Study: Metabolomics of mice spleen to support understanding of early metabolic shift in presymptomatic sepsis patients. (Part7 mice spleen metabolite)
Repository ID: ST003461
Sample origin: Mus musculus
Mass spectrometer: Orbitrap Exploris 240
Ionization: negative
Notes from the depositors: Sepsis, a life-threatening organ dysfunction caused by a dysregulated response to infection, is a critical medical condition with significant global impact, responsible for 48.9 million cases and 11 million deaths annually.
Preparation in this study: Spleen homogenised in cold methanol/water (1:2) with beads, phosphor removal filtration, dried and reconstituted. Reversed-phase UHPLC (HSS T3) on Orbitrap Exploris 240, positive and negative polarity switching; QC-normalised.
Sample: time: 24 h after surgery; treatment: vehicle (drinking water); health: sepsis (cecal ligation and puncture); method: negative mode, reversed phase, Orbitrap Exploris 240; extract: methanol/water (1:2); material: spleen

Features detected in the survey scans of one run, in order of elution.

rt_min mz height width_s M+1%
12.27 223.901 1.4e5 7 -
12.30 212.921 6.4e4 30 -
12.38 223.901 1.2e5 6 -
12.40 474.193 7.3e4 8 -
12.40 464.163 5.9e4 9 -
12.43 223.901 1.3e5 26 -
12.44 175.961 5.7e4 15 -
12.51 738.768 5.8e4 30 -
12.54 102.934 7.9e4 51 -
12.64 349.867 6.2e4 19 -
12.65 462.878 8.2e4 34 -
12.70 219.951 1.1e5 14 -
12.70 478.777 5.4e4 142 -
12.77 83.931 6.9e4 11 -
12.77 259.872 6.0e4 20 -
12.77 199.851 5.1e4 23 -
12.80 747.692 5.9e4 90 -
12.81 219.951 1.1e5 4 -
12.86 223.901 1.1e5 3 -
12.94 200.859 1.4e5 3 -
12.99 474.193 1.0e5 8 -
12.99 145.941 8.6e4 374 -
12.99 766.053 5.3e4 6 -
13.01 454.135 2.2e5 6 26
13.02 464.164 2.0e5 7 28
13.02 536.165 5.6e4 5 -
13.03 477.142 6.1e4 6 -
13.05 390.873 5.4e4 122 -
13.10 201.867 6.0e4 3 -
13.12 175.962 6.5e4 15 -
13.15 462.878 7.8e4 17 -
13.17 223.902 1.4e5 33 -
13.17 209.923 9.1e4 30 -
13.21 657.749 5.4e4 193 -
13.24 175.962 6.0e4 29 -
13.27 199.851 5.9e4 9 -
13.27 142.929 5.3e4 89 -
13.27 222.841 5.2e4 23 -
13.30 219.951 1.4e5 30 -
13.30 480.811 5.3e4 247 -
13.42 102.934 8.7e4 49 -
13.43 312.172 5.2e4 132 -
13.44 235.827 5.1e4 14 -
13.51 223.902 1.3e5 7 -
13.56 223.901 1.2e5 5 -
13.63 210.867 5.3e4 92 -
13.65 462.878 7.8e4 10 -
13.67 673.742 5.1e4 99 -
13.77 200.859 1.8e5 3 -
13.77 312.836 6.8e4 6 -
13.77 222.841 5.7e4 5 -
13.77 235.827 5.6e4 20 -
13.77 142.929 5.6e4 36 -
13.77 229.862 5.2e4 5 -
13.78 305.870 5.3e4 33 -
13.80 219.951 1.3e5 36 -
13.86 223.902 1.4e5 34 -
14.00 353.849 6.0e4 122 -
14.05 305.860 5.7e4 34 -
14.06 350.858 5.7e4 11 -
14.17 462.878 9.5e4 22 -
14.19 349.867 6.3e4 19 -
14.21 223.901 1.2e5 7 -
14.28 259.872 7.7e4 26 -
14.28 201.867 7.2e4 7 -
14.28 165.894 6.7e4 29 -
14.28 142.929 5.9e4 28 -
14.28 397.138 5.5e4 3 -
14.28 260.902 5.2e4 39 -
14.35 223.901 1.0e5 5 -
14.39 460.213 1.8e5 13 32
14.40 473.191 7.3e4 13 -
14.40 446.103 7.0e4 15 -
14.41 475.196 9.1e4 14 -
14.42 466.161 7.0e4 17 -
14.42 712.459 6.0e4 10 -
14.43 487.170 8.0e4 12 -
14.43 440.156 6.9e4 9 -
14.44 101.934 4.0e5 36 -
14.44 425.170 3.0e5 11 27
14.44 383.190 2.3e5 9 39
14.44 402.164 1.9e5 8 -
14.44 454.135 1.8e5 14 24
14.44 102.932 9.2e4 7 -
14.44 470.198 8.8e4 11 -
14.44 444.106 6.8e4 14 -
14.44 404.160 6.3e4 8 -
14.44 199.851 5.9e4 26 -
14.44 136.892 5.8e4 12 -
14.45 474.193 3.6e5 13 -
14.45 464.164 2.1e5 14 28
14.45 450.184 1.3e5 13 -
14.45 633.167 6.8e4 14 -
14.45 575.125 5.4e4 11 -
14.46 445.239 5.6e4 17 -
14.53 453.787 1.1e5 5 -
14.53 350.858 6.3e4 4 -
14.54 219.951 1.8e5 43 -
14.54 223.902 1.6e5 18 -
14.54 338.874 1.3e5 3 -
14.54 262.858 7.3e4 5 -
14.54 132.923 6.4e4 14 -
14.54 527.808 5.5e4 20 -
14.54 500.785 5.2e4 8 -
14.61 754.740 5.4e4 5 -
14.71 223.902 1.5e5 9 -
14.73 304.915 6.5e4 22 -
14.74 219.951 1.2e5 14 -
14.77 225.799 5.1e4 10 -
14.83 219.951 1.3e5 13 -
